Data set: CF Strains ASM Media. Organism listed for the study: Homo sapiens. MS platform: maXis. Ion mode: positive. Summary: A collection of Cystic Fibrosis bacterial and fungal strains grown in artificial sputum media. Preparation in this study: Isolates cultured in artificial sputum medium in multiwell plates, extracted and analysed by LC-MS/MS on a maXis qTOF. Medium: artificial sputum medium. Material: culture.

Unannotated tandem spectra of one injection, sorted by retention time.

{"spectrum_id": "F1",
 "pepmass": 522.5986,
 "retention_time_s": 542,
 "peaks": [[522.5931, 999], [402.2512, 102], [365.1805, 130], [351.2085, 112], [323.1844, 143], [264.1200, 123], [262.0995, 95], [228.0986, 104], [220.0961, 124], [216.1012, 107], [214.2297, 126], [149.0294, 124], [147.0775, 95], [145.0164, 119]]}

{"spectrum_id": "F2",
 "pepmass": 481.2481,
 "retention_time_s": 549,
 "peaks": [[481.2478, 999], [426.1973, 125], [425.3007, 131], [425.1801, 182], [418.3033, 113], [305.2818, 121], [236.0503, 125], [225.1269, 115], [193.1159, 129], [184.0724, 119], [166.1694, 123], [154.0948, 111], [125.1001, 119], [111.0825, 119]]}

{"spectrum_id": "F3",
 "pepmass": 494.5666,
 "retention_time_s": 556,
 "peaks": [[494.5662, 999], [492.5877, 76], [492.5347, 68], [471.7852, 91], [381.1931, 117], [307.1120, 76], [306.1304, 78], [283.2605, 93], [279.2307, 95], [242.2801, 80], [219.1399, 82], [184.0755, 90], [119.1194, 95], [87.0448, 80]]}

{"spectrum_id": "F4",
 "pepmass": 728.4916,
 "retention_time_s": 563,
 "peaks": [[728.4877, 119], [686.4318, 85], [685.4358, 169], [591.5742, 68], [591.5300, 92], [589.5497, 124], [364.1762, 82], [346.1670, 70], [311.1513, 64], [291.2201, 62], [233.1739, 80], [216.1480, 59], [184.0738, 999], [117.0903, 156]]}

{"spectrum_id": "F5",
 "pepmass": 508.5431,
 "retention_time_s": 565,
 "peaks": [[508.5457, 999], [451.2356, 187], [397.3612, 200], [391.3059, 168], [283.2600, 187], [273.1446, 190], [256.2665, 336], [231.2430, 174], [206.9456, 203], [184.1368, 190], [166.0948, 200], [139.0359, 174], [122.1076, 193], [102.0893, 187]]}

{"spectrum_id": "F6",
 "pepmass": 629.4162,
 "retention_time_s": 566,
 "peaks": [[629.4157, 978], [624.6968, 468], [447.2964, 453], [441.3924, 468], [438.2865, 730], [415.3077, 439], [396.2784, 489], [378.2558, 460], [364.2094, 489], [308.1491, 978], [266.1353, 999], [263.1424, 460], [261.1600, 666], [175.1317, 503]]}

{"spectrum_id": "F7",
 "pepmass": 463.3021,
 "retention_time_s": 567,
 "peaks": [[463.3013, 999], [418.3438, 281], [394.3718, 252], [305.2401, 276], [284.2550, 328], [256.3032, 319], [242.2845, 262], [242.0834, 257], [239.1603, 276], [192.0290, 300], [182.8957, 342], [171.0425, 252], [149.0220, 333], [107.0860, 266]]}

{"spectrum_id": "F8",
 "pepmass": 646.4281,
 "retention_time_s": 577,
 "peaks": [[646.4292, 849], [644.4144, 999], [586.4052, 174], [585.3953, 112], [584.3894, 83], [534.3088, 83], [474.2845, 156], [320.1455, 99], [302.1449, 97], [283.1203, 116], [274.1425, 92], [260.1268, 98], [234.1496, 168], [223.0968, 187]]}

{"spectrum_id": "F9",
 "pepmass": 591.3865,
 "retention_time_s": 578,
 "peaks": [[591.3858, 999], [535.3160, 25], [533.5892, 17], [481.2769, 26], [480.2627, 58], [479.2611, 191], [462.2549, 28], [461.2507, 23], [367.1847, 17], [367.1349, 39], [310.3081, 17], [254.0772, 17], [228.9487, 18], [121.1126, 18]]}

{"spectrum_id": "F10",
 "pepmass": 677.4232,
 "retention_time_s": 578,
 "peaks": [[677.4229, 999], [675.4598, 60], [674.4626, 57], [618.4064, 141], [617.4007, 264], [566.3034, 48], [565.2975, 101], [506.2772, 66], [505.2751, 223], [453.1639, 54], [395.1578, 54], [279.0857, 59], [261.0733, 46], [233.0819, 50]]}

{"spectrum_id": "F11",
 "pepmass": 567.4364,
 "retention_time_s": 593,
 "peaks": [[460.2690, 80], [400.2440, 64], [310.3086, 75], [282.2801, 72], [267.1425, 161], [266.1380, 336], [249.1320, 211], [248.1279, 999], [230.1164, 148], [221.1238, 70], [220.1346, 138], [203.1278, 99], [202.1236, 369], [175.1108, 85]]}

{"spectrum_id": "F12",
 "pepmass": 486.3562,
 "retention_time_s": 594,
 "peaks": [[486.3555, 999], [377.2414, 15], [377.1884, 16], [375.2343, 90], [374.3150, 14], [374.2303, 414], [374.0924, 11], [265.0647, 11], [263.1082, 17], [262.1041, 109], [244.0945, 14], [231.0108, 13], [202.1189, 11], [109.1000, 11]]}

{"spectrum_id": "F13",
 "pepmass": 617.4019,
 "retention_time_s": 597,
 "peaks": [[617.4014, 999], [615.5801, 158], [615.4739, 127], [505.2831, 108], [490.2954, 115], [479.3706, 119], [433.4441, 125], [376.3257, 115], [308.8418, 113], [233.1730, 119], [136.1390, 110], [133.0855, 125], [115.0050, 146], [87.0438, 125]]}

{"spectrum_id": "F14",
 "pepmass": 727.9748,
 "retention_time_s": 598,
 "peaks": [[727.9729, 902], [725.5568, 303], [725.4967, 283], [686.4347, 349], [685.4315, 595], [627.5368, 318], [589.5530, 386], [341.1964, 280], [203.1283, 478], [200.1212, 349], [184.0740, 999], [145.0843, 386], [117.0951, 321], [87.0444, 793]]}

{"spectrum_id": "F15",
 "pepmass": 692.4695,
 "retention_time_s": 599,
 "peaks": [[692.4646, 999], [690.6173, 191], [690.5276, 293], [689.5186, 462], [689.4402, 278], [633.4531, 278], [632.4495, 530], [610.4612, 339], [519.3508, 287], [475.2802, 191], [237.2248, 197], [211.0616, 200], [149.1339, 185], [87.0485, 244]]}

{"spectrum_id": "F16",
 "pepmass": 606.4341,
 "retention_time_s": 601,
 "peaks": [[606.4335, 999], [604.4473, 201], [551.3768, 187], [496.3139, 187], [438.2343, 201], [434.2914, 266], [411.2154, 210], [364.1819, 187], [336.1803, 199], [322.1706, 361], [277.1750, 193], [186.1173, 190], [177.1222, 190], [87.0456, 224]]}

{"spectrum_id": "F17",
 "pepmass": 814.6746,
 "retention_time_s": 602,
 "peaks": [[811.6148, 77], [634.6125, 242], [628.5416, 73], [617.6074, 173], [616.6047, 345], [318.1297, 78], [267.2735, 71], [265.2765, 150], [264.2697, 358], [253.2795, 120], [252.2677, 98], [243.2870, 106], [207.9962, 89], [184.0737, 999]]}

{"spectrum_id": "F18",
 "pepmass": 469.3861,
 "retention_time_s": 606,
 "peaks": [[469.3853, 999], [467.5396, 68], [467.2617, 19], [466.5341, 101], [457.8052, 19], [391.9794, 21], [329.1687, 21], [326.3006, 21], [280.1577, 17], [270.2392, 25], [242.2771, 17], [213.1514, 17], [192.0317, 17], [180.0679, 19]]}

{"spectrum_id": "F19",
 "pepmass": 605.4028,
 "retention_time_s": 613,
 "peaks": [[605.4029, 999], [603.4910, 60], [603.4089, 81], [545.3793, 51], [495.2697, 90], [494.2757, 75], [493.2759, 229], [489.3179, 43], [433.2567, 67], [381.1524, 45], [322.1612, 74], [226.0786, 72], [225.0753, 171], [179.0718, 65]]}

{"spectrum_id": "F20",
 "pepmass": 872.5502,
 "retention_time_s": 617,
 "peaks": [[872.5540, 999], [870.7001, 75], [870.5906, 77], [813.5532, 83], [812.5328, 84], [760.4443, 75], [690.2775, 68], [372.1779, 76], [342.3174, 68], [323.2488, 62], [313.0905, 61], [305.9841, 112], [281.1704, 66], [253.1626, 64]]}

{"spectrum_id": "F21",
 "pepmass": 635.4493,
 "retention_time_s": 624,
 "peaks": [[635.4454, 999], [633.4357, 979], [616.9127, 134], [524.3340, 150], [523.3257, 154], [522.3088, 242], [411.2034, 137], [409.1884, 139], [282.2797, 290], [266.2820, 147], [264.2688, 698], [262.2539, 148], [252.2729, 273], [250.2424, 175]]}

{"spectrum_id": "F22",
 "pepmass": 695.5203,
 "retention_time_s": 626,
 "peaks": [[640.4532, 200], [588.3475, 144], [377.2079, 138], [376.2188, 238], [321.1521, 532], [320.1487, 999], [302.1394, 201], [292.1536, 188], [284.1244, 133], [279.1611, 112], [274.1455, 351], [256.1316, 200], [185.0910, 116], [157.1204, 144]]}

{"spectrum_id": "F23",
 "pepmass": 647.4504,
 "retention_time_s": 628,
 "peaks": [[647.4508, 999], [645.4901, 37], [537.3268, 30], [536.3270, 123], [535.4443, 32], [535.3286, 287], [518.3185, 50], [517.3161, 33], [423.1987, 109], [405.1861, 39], [282.2801, 51], [265.2836, 28], [264.2695, 90], [112.0760, 27]]}

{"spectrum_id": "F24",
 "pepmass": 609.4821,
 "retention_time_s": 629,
 "peaks": [[350.1987, 329], [294.1379, 148], [282.2832, 282], [277.1317, 145], [276.1226, 816], [248.1280, 158], [220.1329, 255], [204.1382, 999], [202.1258, 489], [177.1269, 192], [174.1297, 155], [150.0872, 175], [147.1157, 160], [121.0655, 177]]}

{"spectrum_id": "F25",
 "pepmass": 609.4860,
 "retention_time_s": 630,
 "peaks": [[607.3959, 132], [502.3145, 224], [390.1877, 148], [350.1962, 273], [310.3072, 278], [277.1268, 337], [276.1228, 999], [250.1484, 148], [248.1340, 208], [230.1178, 148], [205.1414, 224], [204.1383, 960], [177.1286, 145], [174.1267, 227]]}

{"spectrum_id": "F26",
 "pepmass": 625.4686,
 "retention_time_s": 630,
 "peaks": [[622.0292, 999], [540.0071, 207], [264.2681, 233], [254.0760, 435], [253.0719, 844], [235.0605, 302], [225.0789, 238], [209.0799, 247], [207.0671, 564], [191.0680, 231], [181.0501, 638], [163.1040, 205], [163.0770, 383], [135.0451, 257]]}

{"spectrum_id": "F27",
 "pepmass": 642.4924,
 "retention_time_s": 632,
 "peaks": [[640.3978, 143], [384.4015, 145], [306.6801, 125], [264.2670, 108], [253.0718, 999], [235.0641, 152], [225.0728, 121], [216.9272, 121], [209.0802, 145], [207.0675, 145], [191.0683, 162], [181.0505, 280], [163.0800, 177], [130.1619, 120]]}

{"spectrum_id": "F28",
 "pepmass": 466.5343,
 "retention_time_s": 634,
 "peaks": [[466.5324, 999], [368.3491, 70], [364.2577, 76], [337.1947, 76], [326.3021, 81], [323.3485, 90], [299.9462, 66], [241.2090, 89], [185.0825, 73], [184.1684, 70], [164.1080, 76], [152.0805, 67], [129.0687, 89], [121.1039, 97]]}

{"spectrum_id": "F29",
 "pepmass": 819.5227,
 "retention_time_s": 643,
 "peaks": [[819.5180, 999], [817.6687, 161], [817.5621, 151], [816.5575, 356], [647.4055, 147], [343.1686, 155], [323.1111, 242], [284.1212, 186], [283.1247, 221], [277.1052, 209], [260.1269, 139], [221.2043, 143], [219.1337, 151], [184.0715, 215]]}

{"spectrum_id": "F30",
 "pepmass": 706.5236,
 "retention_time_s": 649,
 "peaks": [[706.5234, 966], [703.5023, 493], [641.4981, 144], [594.3977, 510], [549.4026, 181], [482.2753, 358], [464.2589, 175], [436.2795, 148], [418.2690, 158], [371.0822, 162], [280.1499, 140], [209.0820, 164], [204.1418, 138], [184.0734, 999]]}

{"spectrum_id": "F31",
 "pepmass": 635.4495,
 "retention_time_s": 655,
 "peaks": [[635.4489, 999], [633.6335, 124], [633.4302, 732], [632.6050, 142], [631.4038, 125], [577.3752, 111], [523.3230, 259], [522.3052, 184], [521.3107, 316], [393.2009, 111], [265.2682, 186], [264.2685, 495], [250.2560, 127], [163.1115, 104]]}

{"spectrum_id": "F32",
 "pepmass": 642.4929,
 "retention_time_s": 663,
 "peaks": [[535.3309, 257], [314.1960, 185], [309.1313, 277], [283.2655, 155], [254.0751, 146], [253.0711, 999], [235.0618, 253], [225.0746, 195], [213.0673, 156], [210.0820, 231], [209.0787, 515], [207.0658, 370], [181.0505, 484], [163.0732, 238]]}

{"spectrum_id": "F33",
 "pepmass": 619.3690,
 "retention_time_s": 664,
 "peaks": [[619.3669, 999], [617.5870, 111], [617.4613, 102], [616.5677, 153], [576.6467, 106], [558.0240, 97], [533.3099, 106], [401.1317, 117], [352.9429, 95], [339.3411, 93], [275.1895, 115], [225.9123, 109], [153.0505, 98], [111.1203, 108]]}

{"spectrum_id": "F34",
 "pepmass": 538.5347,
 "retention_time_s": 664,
 "peaks": [[536.6050, 553], [300.3102, 105], [299.3063, 193], [293.2674, 81], [284.2912, 197], [283.2864, 234], [282.2796, 999], [281.2934, 164], [264.3019, 95], [264.2676, 205], [256.2649, 83], [254.2499, 88], [245.1149, 86], [189.0001, 93]]}

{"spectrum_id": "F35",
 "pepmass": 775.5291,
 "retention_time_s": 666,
 "peaks": [[775.5339, 999], [773.9247, 127], [773.6475, 135], [773.5840, 137], [475.3009, 131], [309.3203, 120], [292.3077, 129], [278.1416, 135], [208.9015, 135], [184.8919, 127], [184.0745, 258], [164.9902, 137], [146.9840, 264], [95.0877, 125]]}

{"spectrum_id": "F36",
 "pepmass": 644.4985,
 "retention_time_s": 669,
 "peaks": [[536.3270, 257], [535.3236, 559], [529.2551, 157], [423.1954, 149], [391.2785, 408], [282.2784, 312], [264.2681, 406], [253.0710, 269], [213.0741, 999], [209.0790, 202], [207.0643, 149], [181.0496, 322], [167.0726, 152], [151.0769, 157]]}

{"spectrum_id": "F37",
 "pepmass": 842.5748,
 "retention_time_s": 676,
 "peaks": [[842.5748, 999], [839.6050, 84], [839.5316, 104], [782.5452, 93], [779.5836, 66], [671.5001, 70], [619.5180, 77], [364.1735, 82], [346.1647, 96], [308.1503, 65], [200.1266, 84], [184.0724, 66], [174.1135, 75], [173.0580, 66]]}

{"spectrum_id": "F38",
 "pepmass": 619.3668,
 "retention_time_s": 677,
 "peaks": [[619.3605, 999], [617.5530, 299], [617.3783, 479], [559.5096, 309], [540.0052, 484], [476.3027, 335], [462.1921, 309], [455.9865, 381], [365.0092, 288], [290.1097, 304], [286.9964, 360], [218.0872, 304], [211.0265, 288], [164.1080, 319]]}

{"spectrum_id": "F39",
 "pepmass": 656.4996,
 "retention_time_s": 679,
 "peaks": [[549.3356, 84], [546.3713, 95], [544.3593, 155], [437.2431, 68], [432.2365, 90], [264.1223, 150], [243.0880, 83], [226.0806, 170], [225.0750, 999], [207.0662, 118], [197.0782, 66], [189.0592, 57], [179.0700, 93], [134.0986, 57]]}

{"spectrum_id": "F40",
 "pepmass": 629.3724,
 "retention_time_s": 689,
 "peaks": [[629.3704, 999], [589.2015, 58], [586.5410, 57], [556.6268, 76], [526.3640, 59], [496.2913, 61], [480.1068, 62], [467.3738, 74], [466.7938, 60], [389.2641, 59], [313.2734, 74], [305.2890, 69], [235.2052, 75], [233.1701, 93]]}

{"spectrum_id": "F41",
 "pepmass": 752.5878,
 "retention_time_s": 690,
 "peaks": [[749.5381, 152], [696.6426, 126], [696.5129, 369], [584.3900, 239], [532.2727, 116], [321.1517, 545], [320.1518, 999], [303.1431, 113], [302.1373, 306], [292.1518, 169], [281.0937, 118], [274.1434, 248], [256.1357, 208], [184.0780, 169]]}

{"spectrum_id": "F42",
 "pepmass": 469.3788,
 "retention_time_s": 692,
 "peaks": [[469.3805, 268], [467.8125, 124], [467.5359, 356], [466.5367, 999], [425.3009, 137], [420.8935, 126], [412.7404, 130], [295.1530, 149], [289.0513, 128], [287.1751, 194], [243.2814, 126], [209.0879, 130], [138.0663, 162], [122.8494, 122]]}

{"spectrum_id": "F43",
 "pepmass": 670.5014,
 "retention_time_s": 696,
 "peaks": [[670.5023, 999], [559.3752, 197], [558.4698, 60], [558.3778, 235], [558.2085, 41], [447.2576, 53], [446.2509, 112], [428.2331, 37], [415.3451, 36], [337.1657, 35], [254.1408, 34], [252.2967, 35], [177.0866, 34], [87.0447, 35]]}

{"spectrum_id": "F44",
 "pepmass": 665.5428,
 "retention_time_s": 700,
 "peaks": [[663.4745, 210], [662.4662, 187], [558.3818, 282], [404.7546, 132], [294.1384, 310], [286.2663, 130], [277.1286, 191], [276.1223, 999], [264.2694, 183], [204.1416, 399], [202.1190, 129], [147.1194, 146], [135.0788, 136], [121.0628, 134]]}

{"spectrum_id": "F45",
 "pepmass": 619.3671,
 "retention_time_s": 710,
 "peaks": [[619.3617, 999], [616.5734, 144], [539.9958, 191], [496.0346, 138], [433.9992, 113], [332.9451, 140], [293.2129, 182], [273.1816, 126], [264.2675, 295], [201.0692, 126], [176.1393, 126], [175.1119, 113], [137.1290, 121], [97.0655, 109]]}

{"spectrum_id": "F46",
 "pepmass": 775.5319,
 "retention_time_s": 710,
 "peaks": [[775.5307, 999], [773.6242, 87], [649.4163, 66], [589.5145, 66], [578.5233, 69], [503.3256, 88], [291.2178, 72], [221.0817, 69], [164.0112, 81], [161.0638, 69], [146.9809, 77], [124.0861, 83], [109.1093, 84], [87.0446, 84]]}

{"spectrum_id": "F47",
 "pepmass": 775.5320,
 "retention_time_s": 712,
 "peaks": [[775.5338, 999], [773.6237, 145], [772.6110, 60], [715.5084, 57], [664.3974, 70], [663.4087, 66], [645.3746, 70], [387.2861, 51], [285.0989, 90], [267.0871, 75], [235.0920, 56], [221.1389, 61], [193.1239, 53], [124.1015, 57]]}

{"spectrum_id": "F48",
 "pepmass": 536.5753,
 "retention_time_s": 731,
 "peaks": [[536.5767, 999], [534.5881, 95], [533.4056, 122], [299.3096, 119], [284.2938, 269], [282.2782, 265], [270.3206, 114], [268.2980, 108], [264.2702, 89], [254.2832, 95], [250.1760, 89], [228.2605, 116], [226.8781, 100], [84.0807, 111]]}

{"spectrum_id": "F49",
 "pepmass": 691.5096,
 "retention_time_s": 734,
 "peaks": [[691.5151, 999], [689.5009, 435], [689.4457, 220], [688.9141, 90], [591.6400, 102], [580.3894, 133], [579.3868, 228], [577.3698, 194], [538.5765, 87], [467.2744, 130], [416.9544, 88], [287.0132, 96], [241.0738, 90], [218.9187, 93]]}

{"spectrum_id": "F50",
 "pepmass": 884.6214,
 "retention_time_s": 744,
 "peaks": [[884.6179, 999], [882.5974, 137], [822.6758, 135], [657.9989, 110], [629.4646, 148], [599.2590, 110], [547.8010, 121], [324.1559, 105], [293.1777, 110], [263.1001, 110], [235.1007, 177], [226.9550, 115], [146.9781, 132], [113.1322, 115]]}

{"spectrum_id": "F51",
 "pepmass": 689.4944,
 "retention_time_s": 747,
 "peaks": [[689.4948, 999], [687.5418, 136], [686.5987, 145], [686.4789, 141], [686.4361, 155], [593.0279, 129], [577.3723, 242], [567.4030, 155], [507.1273, 141], [359.0291, 131], [353.1736, 166], [301.2140, 131], [242.8477, 145], [167.0698, 136]]}

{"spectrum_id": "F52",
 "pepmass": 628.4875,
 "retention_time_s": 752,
 "peaks": [[626.6026, 129], [624.6287, 127], [561.5038, 678], [561.4351, 106], [560.5640, 117], [560.5024, 999], [560.4323, 140], [472.3463, 121], [452.9487, 94], [310.2095, 131], [268.9923, 90], [256.2654, 115], [217.0466, 92], [162.9972, 92]]}

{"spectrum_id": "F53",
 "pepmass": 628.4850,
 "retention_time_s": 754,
 "peaks": [[623.4636, 108], [562.4991, 156], [561.5051, 285], [560.4960, 999], [560.2459, 83], [559.3853, 101], [386.2178, 78], [362.1650, 77], [312.3016, 81], [289.9766, 80], [217.9338, 93], [153.1309, 91], [139.0320, 81], [80.9476, 77]]}

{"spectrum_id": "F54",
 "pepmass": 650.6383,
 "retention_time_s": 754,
 "peaks": [[648.4362, 134], [647.6296, 174], [647.4463, 163], [647.4144, 177], [632.5598, 131], [496.5458, 134], [282.2757, 206], [269.2453, 134], [265.2714, 256], [264.2671, 999], [262.2492, 127], [252.2694, 338], [196.9823, 138], [184.0690, 154]]}

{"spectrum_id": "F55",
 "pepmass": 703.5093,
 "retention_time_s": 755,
 "peaks": [[703.5105, 999], [605.5671, 61], [603.5241, 54], [592.4413, 45], [592.3875, 56], [591.3855, 168], [560.4980, 79], [479.2690, 62], [438.3065, 44], [305.1523, 44], [184.0703, 107], [165.0127, 46], [163.0778, 48], [95.0913, 44]]}

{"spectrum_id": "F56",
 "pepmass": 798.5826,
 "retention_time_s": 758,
 "peaks": [[798.5848, 999], [794.5038, 134], [734.4553, 121], [709.4650, 128], [688.4911, 121], [672.6165, 124], [561.5046, 165], [560.4990, 197], [450.8476, 130], [348.1375, 145], [320.2245, 121], [272.1831, 124], [242.2812, 124], [239.1140, 121]]}

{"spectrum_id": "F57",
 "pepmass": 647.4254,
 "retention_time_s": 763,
 "peaks": [[645.4799, 161], [632.6277, 194], [560.4915, 116], [355.0398, 155], [303.1315, 116], [292.2925, 136], [285.2104, 149], [283.2764, 209], [282.2768, 161], [265.2722, 443], [264.9671, 125], [264.2679, 999], [252.2683, 256], [155.0633, 134]]}

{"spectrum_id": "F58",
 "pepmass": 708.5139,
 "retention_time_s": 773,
 "peaks": [[705.5149, 100], [687.4745, 116], [664.4597, 313], [663.4564, 999], [609.3969, 196], [608.3969, 301], [607.3929, 945], [554.3379, 80], [552.3347, 296], [551.3322, 853], [497.2776, 114], [496.2700, 263], [495.2664, 478], [439.2019, 159]]}

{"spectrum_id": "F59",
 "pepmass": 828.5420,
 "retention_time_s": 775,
 "peaks": [[685.4189, 79], [648.6223, 79], [307.0755, 89], [252.9446, 74], [227.1330, 74], [217.0907, 69], [210.8191, 65], [204.1364, 70], [170.1549, 77], [167.0980, 133], [166.0984, 999], [165.1136, 154], [124.0910, 95], [97.0322, 78]]}

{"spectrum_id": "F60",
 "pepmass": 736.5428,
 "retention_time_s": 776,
 "peaks": [[736.5398, 851], [675.6688, 574], [664.4597, 574], [619.5511, 585], [618.5292, 627], [607.4882, 669], [607.3910, 723], [551.5169, 627], [551.3348, 882], [496.3440, 669], [448.9928, 638], [164.0073, 999], [130.0847, 617], [86.0977, 712]]}
